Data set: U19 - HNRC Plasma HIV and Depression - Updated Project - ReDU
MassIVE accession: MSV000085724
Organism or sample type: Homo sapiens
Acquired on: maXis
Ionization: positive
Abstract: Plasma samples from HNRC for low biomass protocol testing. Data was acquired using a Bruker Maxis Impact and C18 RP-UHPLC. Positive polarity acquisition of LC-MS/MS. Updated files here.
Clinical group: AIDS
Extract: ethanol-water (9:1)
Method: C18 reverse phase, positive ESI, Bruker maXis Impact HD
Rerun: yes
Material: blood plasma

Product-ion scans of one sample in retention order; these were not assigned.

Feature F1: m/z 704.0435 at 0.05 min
602.0201 / 97
622.0256 / 52
637.9786 / 41
644.0099 / 1000
645.0190 / 102

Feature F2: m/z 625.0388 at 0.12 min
393.9719 / 25
455.9875 / 22
475.9951 / 27
477.9892 / 50
540.0067 / 116
558.0170 / 43
622.0286 / 1000
623.0314 / 199

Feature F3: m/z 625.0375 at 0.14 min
393.9708 / 24
455.9880 / 27
475.9939 / 25
477.9900 / 46
540.0068 / 116
558.0175 / 37
622.0287 / 1000
623.0317 / 193

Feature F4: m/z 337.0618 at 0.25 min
132.0034 / 385
138.0526 / 112
146.0190 / 320
160.0341 / 92
175.0449 / 220
178.0091 / 245
182.0429 / 80
189.0631 / 72
203.0769 / 334
204.0249 / 636
217.0565 / 94
221.0506 / 80
233.0515 / 213
247.0662 / 86
261.0466 / 154
279.0570 / 623
280.0595 / 67
337.0619 / 1000

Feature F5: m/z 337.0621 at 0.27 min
132.0035 / 549
138.0515 / 134
146.0192 / 396
160.0346 / 87
175.0462 / 177
178.0085 / 256
182.0425 / 65
203.0763 / 353
204.0242 / 747
217.0574 / 91
221.0520 / 113
233.0501 / 205
235.0678 / 105
247.0658 / 97
261.0477 / 123
279.0574 / 754
280.0598 / 90
337.0623 / 1000

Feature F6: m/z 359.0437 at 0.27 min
112.0480 / 68
114.0671 / 95
132.0043 / 226
138.0538 / 62
146.0194 / 71
175.0471 / 108
199.9899 / 304
204.0245 / 287
226.0087 / 73
243.0331 / 105
255.0338 / 229
257.0488 / 148
269.0482 / 1000
270.0484 / 77
271.0622 / 61
283.0255 / 78
301.0378 / 354
359.0435 / 436

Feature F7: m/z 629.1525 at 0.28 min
204.0242 / 29
315.0809 / 116
337.0618 / 1000
338.0656 / 122
339.0654 / 25

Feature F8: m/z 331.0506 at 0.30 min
98.9761 / 44
126.0304 / 83
152.0093 / 40
156.0364 / 41
158.9969 / 66
164.0234 / 55
169.0357 / 1000
170.0378 / 62
182.0438 / 39
206.9822 / 64
224.9935 / 73
225.0514 / 38
240.9691 / 147
243.0035 / 216
243.0639 / 87
261.0110 / 124
269.0409 / 37
329.0965 / 132

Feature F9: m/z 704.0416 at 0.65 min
602.0280 / 121
644.0100 / 1000
645.0154 / 105
685.9875 / 44

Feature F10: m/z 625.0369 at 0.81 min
393.9708 / 27
455.9883 / 23
475.9943 / 25
477.9897 / 48
540.0062 / 121
558.0172 / 39
622.0291 / 1000
623.0317 / 188

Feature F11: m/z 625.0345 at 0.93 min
393.9720 / 27
455.9874 / 25
475.9943 / 29
477.9903 / 46
540.0068 / 117
558.0168 / 40
622.0289 / 1000
623.0314 / 199

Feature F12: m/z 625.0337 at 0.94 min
393.9706 / 32
455.9883 / 30
475.9944 / 31
477.9895 / 54
540.0061 / 127
558.0172 / 44
622.0287 / 1000
623.0315 / 181

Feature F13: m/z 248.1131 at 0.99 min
79.0536 / 81
80.9482 / 53
84.0455 / 48
107.0458 / 48
110.0324 / 81
135.0303 / 210
152.0568 / 1000
153.0390 / 133

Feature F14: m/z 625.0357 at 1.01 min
393.9714 / 27
455.9879 / 23
475.9948 / 26
477.9901 / 50
540.0059 / 126
558.0165 / 38
622.0287 / 1000
623.0317 / 188

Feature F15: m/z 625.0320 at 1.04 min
393.9719 / 26
455.9879 / 22
475.9943 / 27
477.9900 / 48
540.0062 / 115
558.0177 / 41
622.0289 / 1000
623.0316 / 185

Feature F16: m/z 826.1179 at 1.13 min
146.0602 / 26
188.0716 / 408
189.0716 / 47
205.0981 / 145
622.0284 / 1000
623.0334 / 151

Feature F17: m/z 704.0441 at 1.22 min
582.0285 / 44
602.0195 / 152
603.0182 / 53
622.0151 / 55
644.0079 / 1000
645.0161 / 151
685.9805 / 43

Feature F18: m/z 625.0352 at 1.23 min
393.9715 / 25
455.9879 / 22
475.9944 / 24
477.9911 / 45
540.0065 / 119
558.0176 / 39
622.0287 / 1000
623.0317 / 188

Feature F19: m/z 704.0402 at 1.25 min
84.0810 / 50
602.0272 / 87
644.0110 / 1000
645.0142 / 114

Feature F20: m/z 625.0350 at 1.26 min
393.9717 / 28
455.9887 / 22
475.9940 / 23
477.9898 / 45
540.0065 / 114
558.0168 / 40
622.0289 / 1000
623.0320 / 185

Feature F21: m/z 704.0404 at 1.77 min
84.0795 / 94
602.0180 / 147
604.0391 / 40
622.0201 / 46
644.0112 / 1000
645.0123 / 135

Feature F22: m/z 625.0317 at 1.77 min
393.9709 / 28
455.9883 / 26
475.9941 / 28
477.9904 / 50
540.0068 / 132
558.0174 / 37
622.0289 / 1000
623.0322 / 191

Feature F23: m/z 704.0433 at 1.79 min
84.0815 / 92
602.0258 / 123
622.0393 / 47
644.0106 / 1000
645.0201 / 117
646.0132 / 54

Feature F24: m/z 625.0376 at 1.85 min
393.9712 / 28
455.9879 / 24
475.9942 / 26
477.9894 / 45
540.0065 / 117
558.0176 / 36
622.0287 / 1000
623.0312 / 193

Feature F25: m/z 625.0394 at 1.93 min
393.9725 / 27
455.9882 / 23
475.9944 / 30
477.9899 / 47
540.0069 / 129
558.0179 / 43
622.0286 / 1000
623.0312 / 189

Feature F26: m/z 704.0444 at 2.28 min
602.0207 / 114
644.0107 / 1000
645.0182 / 141
646.0122 / 54

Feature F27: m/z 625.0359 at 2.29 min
393.9710 / 27
455.9889 / 21
475.9934 / 25
477.9893 / 43
540.0057 / 116
558.0172 / 39
622.0285 / 1000
623.0318 / 193

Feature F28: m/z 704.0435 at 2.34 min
84.0818 / 31
602.0210 / 114
644.0108 / 1000
645.0115 / 177

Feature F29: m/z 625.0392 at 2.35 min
393.9704 / 24
455.9884 / 24
475.9957 / 27
477.9903 / 46
540.0060 / 114
558.0165 / 40
622.0291 / 1000
623.0317 / 202

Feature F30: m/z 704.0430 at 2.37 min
83.0220 / 48
602.0207 / 95
644.0106 / 1000
645.0135 / 233
646.0109 / 51

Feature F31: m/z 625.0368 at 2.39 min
393.9711 / 27
475.9932 / 24
477.9894 / 44
540.0058 / 115
558.0162 / 40
622.0286 / 1000
623.0317 / 188

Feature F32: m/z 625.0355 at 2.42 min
393.9715 / 25
455.9879 / 22
475.9943 / 25
477.9893 / 47
540.0059 / 120
558.0171 / 39
622.0285 / 1000
623.0318 / 197

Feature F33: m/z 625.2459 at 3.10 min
191.1043 / 51
393.9726 / 34
413.9779 / 24
455.9870 / 29
475.9940 / 32
477.9890 / 49
540.0072 / 136
541.0096 / 27
558.0170 / 47
622.0289 / 1000
623.0317 / 276

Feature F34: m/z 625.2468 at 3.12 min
393.9717 / 32
413.9776 / 20
455.9891 / 28
475.9951 / 26
477.9888 / 49
540.0063 / 129
541.0087 / 28
558.0181 / 42
622.0288 / 1000
623.0314 / 287

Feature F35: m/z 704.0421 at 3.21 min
84.0826 / 55
509.0470 / 44
602.0224 / 77
622.0405 / 98
644.0090 / 1000
645.0062 / 105

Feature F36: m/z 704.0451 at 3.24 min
84.0804 / 53
644.0112 / 1000
645.0119 / 216

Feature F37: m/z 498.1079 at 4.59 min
113.0221 / 69
141.0213 / 85
145.0648 / 178
158.9779 / 256
160.9760 / 151
162.9670 / 48
196.9930 / 86
198.9860 / 52
291.0349 / 1000
292.0362 / 159
293.0309 / 511
294.0365 / 52
295.0320 / 74
348.9776 / 49

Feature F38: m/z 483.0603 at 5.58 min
141.0183 / 89
212.0392 / 565
213.0445 / 68
214.0383 / 150
226.0544 / 195
228.0530 / 52
247.0077 / 1000
248.0118 / 180
249.0057 / 593
250.0054 / 66
261.0232 / 640
262.0278 / 91
263.0204 / 401
264.0256 / 53
289.0192 / 172
291.0152 / 97
307.0285 / 115
309.0250 / 73

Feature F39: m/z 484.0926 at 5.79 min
91.0528 / 25
129.0699 / 275
141.0197 / 60
146.0457 / 30
158.9764 / 1000
159.9798 / 35
160.9734 / 512
161.9750 / 27
162.9713 / 94
275.0396 / 336
276.0404 / 68
277.0373 / 241
278.0410 / 25
279.0378 / 20

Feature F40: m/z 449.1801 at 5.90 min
98.0059 / 752
140.0520 / 1000
141.0576 / 107
171.0939 / 355
172.0953 / 78
177.1275 / 140
197.0744 / 622
198.0775 / 79
201.1638 / 110
211.1463 / 105
215.1780 / 92
250.1625 / 230
268.1473 / 341
321.2536 / 163
339.2680 / 238
340.2668 / 79
414.3026 / 432
444.2110 / 80

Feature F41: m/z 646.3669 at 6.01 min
120.0815 / 210
155.1180 / 1000
156.1208 / 120
178.0858 / 144
183.1132 / 540
184.1153 / 77
250.1586 / 168
251.1653 / 68
308.1624 / 123
409.2326 / 58
410.2118 / 90
411.2141 / 42
427.2357 / 113
445.2480 / 283
446.2486 / 122
463.2584 / 79
464.2640 / 47
644.0145 / 126

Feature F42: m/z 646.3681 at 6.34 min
120.0810 / 823
153.1022 / 655
171.1132 / 153
180.1021 / 94
181.0969 / 335
199.1082 / 90
250.1605 / 258
310.1813 / 304
311.1827 / 141
384.2358 / 111
412.2267 / 228
429.2531 / 1000
430.2561 / 397
437.1915 / 81
447.2637 / 478
448.2662 / 99
609.3420 / 128
644.0121 / 130

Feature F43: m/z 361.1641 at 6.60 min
70.9957 / 24
91.0546 / 30
98.0063 / 477
99.0089 / 26
100.0021 / 25
117.0700 / 61
120.0813 / 42
129.0703 / 21
140.0531 / 1000
141.0559 / 87
142.0491 / 43
171.0952 / 163
197.0745 / 340
198.0777 / 38
250.1593 / 199
251.1621 / 39
268.1496 / 78
347.1576 / 23

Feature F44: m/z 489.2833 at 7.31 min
119.0850 / 62
175.1512 / 48
199.1457 / 54
263.0966 / 51
311.2361 / 74
327.2316 / 47
371.1627 / 52
419.1790 / 81
489.2806 / 1000

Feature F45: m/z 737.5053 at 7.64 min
737.5009 / 1000

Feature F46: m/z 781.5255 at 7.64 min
351.0967 / 38
447.0319 / 37
781.5305 / 1000

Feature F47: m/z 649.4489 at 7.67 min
424.2439 / 10
649.4504 / 1000

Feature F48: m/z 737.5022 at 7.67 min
644.0116 / 30
737.5026 / 1000

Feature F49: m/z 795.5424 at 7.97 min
644.0080 / 35
795.5406 / 1000

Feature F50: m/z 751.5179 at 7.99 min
89.0606 / 9
437.2023 / 11
491.3691 / 16
751.5193 / 1000

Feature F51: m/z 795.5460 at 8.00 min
437.2027 / 37
793.5003 / 43
795.5449 / 1000

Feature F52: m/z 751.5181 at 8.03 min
751.5162 / 1000

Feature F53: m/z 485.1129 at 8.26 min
485.1116 / 1000

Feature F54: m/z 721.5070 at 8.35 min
721.2704 / 16
721.5067 / 1000

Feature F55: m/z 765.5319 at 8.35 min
256.8275 / 38
765.5352 / 1000

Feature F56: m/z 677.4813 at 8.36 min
677.4820 / 1000

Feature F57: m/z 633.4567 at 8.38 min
633.4539 / 1000

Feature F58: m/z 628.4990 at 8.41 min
133.0873 / 1000
155.1191 / 385
177.1103 / 757
282.9773 / 272
415.2526 / 668
625.0429 / 501

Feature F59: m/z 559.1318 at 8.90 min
224.0597 / 35
225.0484 / 64
301.0612 / 45
357.0696 / 52
358.0772 / 37
559.1321 / 1000

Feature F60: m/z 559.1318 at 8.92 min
73.0491 / 13
223.0617 / 29
224.0624 / 27
225.0598 / 44
268.0016 / 13
281.0466 / 13
283.0521 / 18
285.0143 / 21
287.0076 / 31
299.0674 / 13
300.0620 / 15
301.0609 / 26
356.0737 / 15
357.0668 / 59
358.0674 / 24
359.0625 / 14
373.1023 / 13
559.1309 / 1000

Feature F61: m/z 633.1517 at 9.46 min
80.9484 / 24
223.0683 / 53
224.0659 / 28
225.0454 / 31
225.0633 / 46
285.0126 / 24
300.0636 / 35
301.0645 / 39
355.0678 / 39
356.0695 / 52
357.0685 / 89
358.0685 / 30
359.0277 / 27
360.0359 / 24
361.0226 / 27
373.0972 / 29
431.0873 / 32
633.1516 / 1000

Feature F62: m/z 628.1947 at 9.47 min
73.0483 / 170
223.0641 / 684
224.0663 / 213
225.0434 / 224
267.0010 / 115
281.0508 / 233
285.0111 / 472
286.0154 / 110
287.0125 / 125
299.0630 / 603
300.0647 / 158
341.0227 / 148
355.0721 / 1000
356.0706 / 359
357.0684 / 213
359.0295 / 295
371.1001 / 271
372.1015 / 117

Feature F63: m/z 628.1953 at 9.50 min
73.0476 / 120
167.0553 / 101
223.0646 / 591
224.0636 / 132
225.0439 / 226
266.9982 / 119
281.0511 / 178
285.0099 / 493
286.0105 / 128
299.0625 / 503
341.0179 / 109
355.0713 / 1000
356.0701 / 322
357.0677 / 154
359.0282 / 215
360.0291 / 94
371.1001 / 172
429.0881 / 136

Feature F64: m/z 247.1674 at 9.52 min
107.0584 / 64
116.9699 / 42
124.0874 / 1000
125.0902 / 68
148.0862 / 212
165.1124 / 117
189.1093 / 58

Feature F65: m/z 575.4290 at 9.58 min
93.0686 / 46
149.1328 / 77
184.8898 / 51
261.1481 / 50
295.1873 / 69
302.8292 / 51
573.4467 / 66
575.4284 / 1000

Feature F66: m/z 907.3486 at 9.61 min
907.3478 / 1000

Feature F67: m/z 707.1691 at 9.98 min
149.0447 / 22
223.0631 / 48
225.0592 / 32
285.0111 / 31
287.0060 / 21
299.0626 / 34
300.0622 / 22
301.0600 / 30
343.0226 / 19
355.0717 / 52
356.0721 / 42
357.0679 / 61
358.0706 / 30
359.0313 / 27
361.0264 / 40
373.0971 / 23
431.0810 / 28
707.1694 / 1000

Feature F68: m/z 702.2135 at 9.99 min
167.0542 / 119
223.0646 / 461
225.0445 / 176
281.0511 / 149
285.0111 / 256
299.0628 / 454
300.0623 / 146
301.0610 / 122
341.0204 / 161
355.0710 / 1000
356.0708 / 354
357.0686 / 202
359.0293 / 458
360.0286 / 138
371.1018 / 309
372.1030 / 116
429.0904 / 275
430.0898 / 126

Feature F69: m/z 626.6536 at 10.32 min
184.8911 / 31
190.9045 / 45
289.9456 / 44
331.9524 / 44
351.9658 / 37
355.0637 / 36
396.9738 / 42
456.9895 / 48
478.9921 / 71
479.9869 / 33
540.0065 / 45
541.0081 / 163
542.0122 / 95
559.0198 / 99
622.0258 / 65
623.0319 / 1000
624.0339 / 983
625.0319 / 157

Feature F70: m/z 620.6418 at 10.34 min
269.9382 / 36
289.9450 / 60
291.9388 / 36
331.9558 / 104
351.9612 / 74
353.9555 / 35
393.9711 / 202
395.9640 / 48
413.9776 / 128
415.9734 / 115
455.9881 / 218
457.9857 / 55
475.9938 / 224
477.9897 / 445
478.9893 / 55
540.0055 / 1000
541.0112 / 117
558.0165 / 314

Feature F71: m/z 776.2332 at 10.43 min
223.0638 / 281
281.0524 / 159
285.0102 / 206
286.0112 / 87
297.0854 / 121
299.0618 / 434
300.0630 / 132
341.0185 / 95
355.0712 / 1000
356.0737 / 317
357.0707 / 303
359.0305 / 267
360.0299 / 95
361.0281 / 83
371.1035 / 375
429.0873 / 158
430.0899 / 91
445.1202 / 121

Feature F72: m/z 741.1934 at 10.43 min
147.0659 / 117
149.0455 / 344
167.0557 / 257
221.0844 / 97
225.0434 / 247
239.0960 / 263
281.0504 / 356
285.0118 / 103
299.0618 / 1000
300.0621 / 240
301.0612 / 158
341.0172 / 172
344.9784 / 117
355.0695 / 250
359.0292 / 362
360.0298 / 141
415.0362 / 298
429.0899 / 167

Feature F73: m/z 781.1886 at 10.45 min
223.0643 / 41
281.0508 / 30
285.0110 / 40
299.0649 / 57
300.0630 / 35
301.0600 / 34
343.0175 / 31
355.0715 / 116
356.0708 / 86
357.0682 / 142
358.0708 / 37
359.0284 / 52
360.0309 / 47
361.0263 / 64
371.1026 / 45
373.0991 / 40
431.0858 / 45
781.1877 / 1000

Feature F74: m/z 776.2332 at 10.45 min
223.0647 / 267
225.0444 / 89
281.0515 / 143
285.0090 / 210
297.0817 / 92
299.0621 / 456
300.0627 / 126
341.0184 / 114
355.0702 / 1000
356.0718 / 333
357.0674 / 243
359.0283 / 391
360.0297 / 113
371.1015 / 241
372.0998 / 146
429.0868 / 176
430.0903 / 105
445.1206 / 113
